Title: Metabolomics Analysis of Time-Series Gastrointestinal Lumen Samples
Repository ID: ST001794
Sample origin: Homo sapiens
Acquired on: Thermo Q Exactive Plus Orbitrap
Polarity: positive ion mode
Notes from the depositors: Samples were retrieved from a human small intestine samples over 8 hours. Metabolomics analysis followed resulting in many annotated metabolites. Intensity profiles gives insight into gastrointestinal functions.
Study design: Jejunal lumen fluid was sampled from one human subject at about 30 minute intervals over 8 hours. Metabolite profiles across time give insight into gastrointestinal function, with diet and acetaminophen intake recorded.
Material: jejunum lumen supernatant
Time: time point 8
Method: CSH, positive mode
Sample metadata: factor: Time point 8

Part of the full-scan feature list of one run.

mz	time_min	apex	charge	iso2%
437.2415	2.76	3.3e5	-	-
214.0324	2.76	5.6e5	-	-
214.1443	2.76	3.9e5	-	-
441.2538	2.77	6.5e5	-	-
414.3228	2.78	7.9e5	1	-
349.2751	2.78	4.7e5	-	-
149.0239	2.78	3.6e5	-	-
228.1057	2.78	2.2e5	-	-
509.2418	2.79	6.3e5	1	-
765.6449	2.79	3.7e5	-	-
195.1235	2.79	3.0e5	-	-
419.2782	2.79	7.8e5	1	-
288.9232	2.79	4.1e5	-	-
442.3544	2.79	2.7e5	-	-
808.6870	2.79	2.7e5	1	-
577.2296	2.79	2.7e5	-	-
496.4225	2.79	2.3e5	-	-
278.8943	2.79	1.7e5	-	-
822.7026	2.79	1.7e5	-	-
259.1485	2.80	6.4e5	1	-
436.3438	2.80	4.4e5	1	-
226.9523	2.80	4.3e5	-	-
194.1182	2.80	3.4e5	-	-
418.3121	2.80	2.6e5	-	-
187.0623	2.80	1.9e5	-	-
358.3324	2.81	3.6e5	-	-
295.2646	2.81	1.9e5	-	-
125.1078	2.81	1.7e5	-	-
242.1218	2.81	1.6e5	-	-
182.1910	2.82	4.6e5	1	-
300.1460	2.82	3.2e5	-	-
313.2748	2.82	2.4e5	-	-
452.3965	2.82	2.1e5	-	-
330.3016	2.82	2.0e5	-	-
151.0972	2.82	1.9e5	-	-
447.2710	2.82	1.4e6	1	-
140.0687	2.83	1.4e6	-	-
797.5481	2.83	7.8e5	1	-
214.1095	2.83	2.6e5	-	-
411.2215	2.83	2.1e5	-	-
263.2381	2.83	1.9e5	-	-
318.2420	2.83	1.8e5	-	-
237.0766	2.83	1.7e5	-	-
558.4155	2.84	5.1e5	2	-
736.0640	2.84	5.0e5	-	-
1115.8227	2.84	4.4e5	1	-
759.5361	2.84	4.1e5	1	-
447.1972	2.84	4.1e5	-	-
757.5593	2.84	3.5e5	-	-
721.5811	2.84	2.3e5	-	-
556.4208	2.84	2.2e5	-	-
814.5371	2.84	1.9e5	-	-
787.5193	2.85	1.3e6	1	55
562.4084	2.85	1.0e6	2	-
740.5563	2.85	9.4e5	2	-
563.9088	2.85	5.3e5	2	-
363.3092	2.85	3.3e5	-	-
918.7024	2.85	3.3e5	-	-
437.2420	2.85	2.9e5	-	-
461.3230	2.85	2.8e5	-	-
767.5114	2.85	2.7e5	-	-
849.5185	2.85	2.0e5	-	-
471.3453	2.85	2.0e5	-	-
283.2644	2.86	1.4e6	1	-
546.4333	2.86	3.7e5	2	-
703.5731	2.86	3.3e5	-	-
740.0567	2.86	3.1e5	-	-
745.0501	2.86	3.0e5	-	-
766.5090	2.86	2.9e5	-	-
135.1173	2.86	2.6e5	-	-
805.4923	2.86	2.5e5	-	-
298.2753	2.87	3.6e5	-	-
214.1010	2.87	1.1e6	-	-
469.3439	2.87	5.1e5	-	-
681.5063	2.87	3.2e5	-	-
746.5731	2.87	2.8e5	-	-
254.2124	2.87	2.7e5	-	-
764.5497	2.88	8.5e5	-	-
304.1793	2.88	3.9e5	-	-
256.2281	2.88	3.2e5	-	-
142.9968	2.88	2.4e5	-	-
214.0302	2.89	4.4e5	-	-
402.3598	2.89	3.9e5	-	-
1121.8412	2.89	2.7e5	1	-
447.2710	2.90	1.5e6	1	-
766.6402	2.90	1.5e6	1	-
227.2126	2.91	1.4e6	1	-
175.1488	2.91	1.3e6	-	-
211.1703	2.91	1.2e6	-	-
266.1737	2.91	8.0e5	-	-
135.1021	2.91	6.4e5	-	-
368.3175	2.91	4.2e5	-	-
286.2387	2.91	4.2e5	-	-
210.1860	2.91	3.6e5	-	-
221.1757	2.91	3.3e5	-	-
181.1594	2.91	3.0e5	-	-
149.1331	2.91	2.1e5	-	-
577.2293	2.91	2.0e5	-	-
133.1017	2.91	2.0e5	-	-
144.9828	2.91	1.8e5	-	-
173.1332	2.92	1.4e6	1	-
793.6315	2.92	1.4e6	1	-
191.1437	2.92	1.3e6	1	-
417.3703	2.92	9.7e5	1	-
424.2842	2.92	7.9e5	1	-
163.1487	2.92	6.7e5	-	-
445.4013	2.92	6.4e5	1	-
771.6492	2.92	5.8e5	-	-
209.1784	2.92	4.3e5	-	-
509.2418	2.92	3.8e5	-	-
362.3043	2.92	3.7e5	-	-
406.2948	2.92	3.6e5	-	-
131.0860	2.92	2.3e5	-	-
170.1546	2.92	2.1e5	-	-
147.1173	2.92	1.9e5	-	-
515.2591	2.92	1.7e5	-	-
165.1645	2.92	1.6e5	-	-
444.3814	2.93	7.5e5	1	-
182.1910	2.93	5.3e5	-	-
151.0971	2.93	2.2e5	-	-
214.0296	2.96	3.3e5	-	-
242.1218	2.96	1.9e5	-	-
220.9352	2.97	2.1e5	-	-
356.9107	2.97	1.7e5	-	-
367.2833	2.98	8.8e5	1	-
288.9233	2.98	4.0e5	-	-
345.3014	2.98	1.8e5	-	-
456.3492	2.99	1.7e5	-	-
187.0583	2.99	1.7e5	-	-
135.1021	3.00	5.7e5	-	-
256.2283	3.00	3.6e5	-	-
721.4313	3.00	2.4e5	1	-
716.4767	3.00	2.3e5	1	-
272.2235	3.00	1.7e5	-	-
546.4026	3.01	9.8e5	1	-
518.3711	3.01	9.7e5	1	-
259.1485	3.01	5.5e5	1	-
214.1494	3.01	5.4e5	-	-
623.4157	3.01	3.5e5	1	-
216.9236	3.01	2.9e5	-	-
523.3263	3.01	2.7e5	1	-
744.5080	3.01	2.7e5	1	-
588.4499	3.01	2.7e5	1	-
158.9648	3.01	1.7e5	-	-
553.4244	3.02	4.5e5	-	-
214.0302	3.02	3.7e5	-	-
593.4161	3.02	2.7e5	1	-
226.9523	3.02	7.0e5	-	-
362.9277	3.03	1.7e5	-	-
444.3813	3.04	1.1e6	1	-
424.2843	3.04	8.6e5	1	-
417.3703	3.04	8.6e5	1	-
135.1021	3.04	6.3e5	-	-
236.1630	3.04	2.7e5	-	-
193.1596	3.05	1.3e6	1	-
793.6315	3.05	1.2e6	1	-
211.1703	3.05	1.1e6	-	-
209.1546	3.05	1.1e6	-	-
175.1489	3.05	1.0e6	1	-
173.1333	3.05	6.8e5	1	-
163.1488	3.05	6.7e5	-	-
181.1594	3.05	6.7e5	-	-
221.1758	3.05	6.7e5	-	-
227.2126	3.05	6.5e5	-	-
445.4018	3.05	4.4e5	-	-
771.6483	3.05	3.9e5	-	-
198.1775	3.05	3.2e5	-	-
245.1756	3.05	2.9e5	-	-
222.1842	3.05	2.2e5	-	-
340.3223	3.05	2.2e5	-	-
368.3168	3.05	2.2e5	-	-
294.1687	3.05	2.1e5	-	-
210.1861	3.05	1.8e5	-	-
334.3105	3.05	1.8e5	-	-
266.1738	3.05	9.6e5	1	-
208.1706	3.05	8.9e5	1	-
191.1437	3.05	5.4e5	-	-
220.1681	3.05	3.3e5	-	-
209.1784	3.05	2.7e5	-	-
286.2388	3.05	2.6e5	-	-
455.3362	3.05	2.3e5	-	-
227.1648	3.05	2.2e5	-	-
686.5443	3.05	1.9e5	-	-
283.2757	3.05	1.7e5	-	-
465.2841	3.06	4.5e5	-	-
784.6875	3.06	2.2e5	1	-
503.2589	3.06	2.1e5	-	-
742.6400	3.07	1.1e6	1	15
713.6126	3.07	8.1e5	-	-
718.5668	3.07	6.6e5	-	-
460.3288	3.07	6.6e5	1	-
236.1687	3.07	5.7e5	-	-
253.2538	3.07	5.1e5	1	-
740.5489	3.07	4.4e5	-	-
773.5486	3.07	3.9e5	1	-
741.6456	3.07	2.2e5	-	-
580.4961	3.07	2.2e5	-	-
496.3416	3.07	2.2e5	-	-
642.5181	3.07	1.7e5	-	-
294.2441	3.07	1.7e5	-	-
435.2709	3.07	1.1e6	1	-
140.0687	3.07	4.3e5	-	-
429.2539	3.07	2.6e5	1	-
500.3966	3.07	2.3e5	-	-
1085.8415	3.07	1.8e5	-	-
552.4049	3.08	1.2e6	1	-
497.2419	3.08	3.6e5	1	-
383.2572	3.08	3.5e5	-	-
214.0712	3.08	2.4e5	-	-
332.2960	3.09	3.3e5	-	-
505.3517	3.09	2.4e5	-	-
635.4634	3.09	2.4e5	1	-
565.2296	3.09	2.3e5	-	-
528.4282	3.09	2.0e5	1	-
598.4908	3.09	1.9e5	-	-
390.3595	3.09	1.9e5	-	-
430.3333	3.10	3.3e5	1	-
393.2998	3.10	3.2e5	-	-
554.4646	3.10	2.5e5	-	-
343.3333	3.10	2.4e5	-	-
228.1058	3.11	2.0e5	-	-
451.3046	3.11	4.2e5	1	-
446.3493	3.11	3.6e5	-	-
216.9236	3.11	3.4e5	-	-
407.2783	3.11	3.0e5	-	-
447.3498	3.11	2.4e5	1	-
474.3806	3.11	2.4e5	1	-
509.3848	3.12	4.7e5	1	-
380.2866	3.12	2.7e5	-	-
510.4384	3.12	2.3e5	-	-
395.2783	3.12	2.2e5	-	-
341.3178	3.12	1.9e5	-	-
356.9107	3.12	1.9e5	-	-
135.1021	3.13	5.5e5	-	-
288.9232	3.13	4.3e5	-	-
510.3575	3.13	3.6e5	1	-
214.0367	3.13	3.1e5	-	-
466.4121	3.13	1.9e5	-	-
430.9153	3.14	2.2e5	-	-
226.9523	3.14	8.0e5	-	-
362.9278	3.14	2.1e5	-	-
220.9352	3.15	2.2e5	-	-
393.2993	3.16	9.5e5	1	-
493.4101	3.17	3.1e5	-	-
464.3752	3.17	2.5e5	-	-
265.1810	3.17	4.8e5	-	-
554.4449	3.17	4.4e5	-	-
161.0966	3.17	3.9e5	-	-
492.3336	3.17	2.5e5	-	-
241.1744	3.17	1.9e5	-	-
363.2544	3.18	6.3e5	-	-
274.2752	3.18	4.8e5	-	-
284.2959	3.19	1.3e6	1	-
265.2537	3.19	6.8e5	-	-
496.2967	3.19	6.4e5	-	-
605.3684	3.19	5.1e5	-	-
318.2416	3.19	3.6e5	-	-
491.3413	3.19	3.5e5	-	-
567.3893	3.19	3.2e5	-	-
464.3048	3.19	2.9e5	-	-
491.3740	3.19	2.6e5	-	-
210.1108	3.19	2.6e5	-	-
229.1443	3.19	2.5e5	-	-
377.2490	3.19	2.4e5	-	-
214.1095	3.19	2.2e5	-	-
214.1022	3.20	1.1e6	-	-
460.3455	3.20	8.9e5	1	-
405.3199	3.20	6.8e5	-	-
693.4997	3.20	6.3e5	-	-
336.2221	3.20	6.1e5	-	-
562.4333	3.20	5.2e5	-	-
214.1505	3.20	5.2e5	-	-
125.9866	3.20	3.6e5	-	-
395.2218	3.20	3.0e5	-	-
422.1382	3.20	2.3e5	-	-
231.1233	3.20	2.1e5	-	-
443.3497	3.20	1.0e6	1	-
840.6409	3.20	1.0e6	1	46
396.3485	3.20	8.1e5	-	-
881.5689	3.20	5.7e5	1	-
393.2214	3.20	3.9e5	-	-
459.3494	3.20	2.5e5	-	-
218.1523	3.20	2.5e5	-	-
423.6932	3.20	1.8e5	-	-
1225.8903	3.21	9.3e5	1	25
465.3007	3.21	8.1e5	-	-
214.1061	3.21	4.7e5	-	-
844.5994	3.21	3.4e5	-	-
340.3951	3.21	2.5e5	-	-
811.5725	3.23	5.1e5	1	-
785.5746	3.23	2.4e5	-	-
500.4325	3.23	8.9e5	-	-
492.3337	3.23	8.8e5	1	-
486.4170	3.23	5.3e5	-	-
151.0971	3.23	2.0e5	-	-
350.2553	3.24	2.9e5	-	-
288.9233	3.24	2.7e5	-	-
472.4013	3.24	2.1e5	-	-
464.3752	3.25	1.1e6	1	-
226.9523	3.25	8.8e5	-	-
259.1484	3.25	4.7e5	-	-
216.9237	3.25	3.2e5	-	-
125.1078	3.25	2.9e5	-	-
343.3332	3.25	2.6e5	-	-
450.3593	3.25	2.2e5	-	-
158.9647	3.25	2.0e5	-	-
258.0986	3.25	1.9e5	-	-
192.1391	3.25	1.8e5	-	-
341.3175	3.25	1.8e5	-	-
422.3265	3.25	1.7e5	-	-
824.5679	3.26	8.0e5	1	-
139.1235	3.26	6.3e5	-	-
435.3233	3.26	5.0e5	-	-
787.5913	3.26	4.6e5	1	-
605.3682	3.26	4.4e5	1	-
523.3625	3.26	3.5e5	-	-
447.2712	3.26	3.1e5	-	-
595.5069	3.26	2.3e5	-	-
449.3393	3.26	1.8e5	-	-
453.3203	3.26	8.2e5	1	-
389.1991	3.26	5.1e5	-	-
318.2417	3.26	2.9e5	-	-
685.5395	3.26	2.7e5	-	-
593.4166	3.26	2.3e5	-	-
196.0954	3.26	1.9e5	-	-
457.2886	3.27	1.9e5	-	-
214.1130	3.27	1.9e5	-	-
585.3784	3.28	7.8e5	1	-
580.4230	3.28	4.5e5	1	-
598.3975	3.28	4.1e5	1	-
528.4282	3.28	2.8e5	-	-
604.3601	3.28	2.7e5	-	-
570.4023	3.28	2.7e5	-	-
620.4553	3.28	2.1e5	1	-
408.2436	3.28	2.1e5	-	-
298.2752	3.28	2.1e5	-	-
167.0347	3.28	1.9e5	-	-
355.2854	3.28	1.8e5	-	-
419.1883	3.28	1.7e5	-	-
357.3014	3.29	1.4e6	1	-
631.4677	3.29	1.2e6	1	-
609.4854	3.29	1.1e6	1	9
374.3279	3.29	9.8e5	1	-
367.2170	3.29	9.1e5	1	-
582.3790	3.29	8.1e5	1	-
265.2536	3.29	5.5e5	1	-
214.0357	3.29	5.4e5	-	-
125.9867	3.29	4.9e5	-	-
381.2087	3.29	4.4e5	-	-
496.3417	3.29	4.2e5	1	-
396.2335	3.29	4.1e5	1	-
447.3458	3.29	4.1e5	-	-
524.3736	3.29	4.1e5	1	-
367.2830	3.29	4.0e5	-	-
777.5481	3.29	3.5e5	1	-
382.2055	3.29	3.4e5	1	-
369.3530	3.29	3.1e5	-	-
390.2809	3.29	3.0e5	-	-
782.5036	3.29	2.9e5	1	-
655.4883	3.29	2.7e5	-	-
337.1838	3.29	2.3e5	-	-
305.2466	3.29	2.2e5	-	-
294.2441	3.29	2.1e5	-	-
145.0178	3.29	2.1e5	-	-
228.1969	3.29	1.9e5	-	-
503.3725	3.29	1.7e5	-	-
482.3258	3.29	1.6e5	-	-
378.2104	3.29	1.3e6	1	71
280.2646	3.29	8.6e5	1	-
300.2910	3.29	7.3e5	1	-
214.1464	3.29	6.4e5	-	-
413.3095	3.29	5.9e5	1	-
214.1095	3.29	2.8e5	-	-
760.5215	3.29	2.7e5	1	-
343.2025	3.29	2.5e5	-	-
532.4227	3.29	2.3e5	-	-
619.5119	3.29	2.3e5	1	-
380.2483	3.29	1.9e5	-	-
377.2137	3.29	1.7e5	-	-
385.3328	3.30	1.1e6	-	-
236.1685	3.30	1.0e6	-	-
357.3376	3.30	9.7e5	1	-
304.2622	3.30	7.4e5	-	-
279.3057	3.30	5.6e5	-	-
395.2158	3.30	4.5e5	-	-
448.3472	3.30	3.7e5	-	-
402.3594	3.30	3.6e5	-	-
353.2674	3.30	3.3e5	-	-
402.3957	3.30	3.0e5	-	-
283.2646	3.30	2.9e5	-	-
377.2679	3.30	2.6e5	1	-
743.5606	3.30	2.5e5	-	-
550.4336	3.30	2.4e5	-	-
537.3780	3.30	2.3e5	-	-
625.4510	3.30	2.2e5	-	-
167.0134	3.30	2.2e5	-	-
346.2605	3.30	2.2e5	-	-
804.4852	3.30	2.2e5	-	-
403.2647	3.30	2.0e5	-	-
687.4211	3.30	2.0e5	-	-
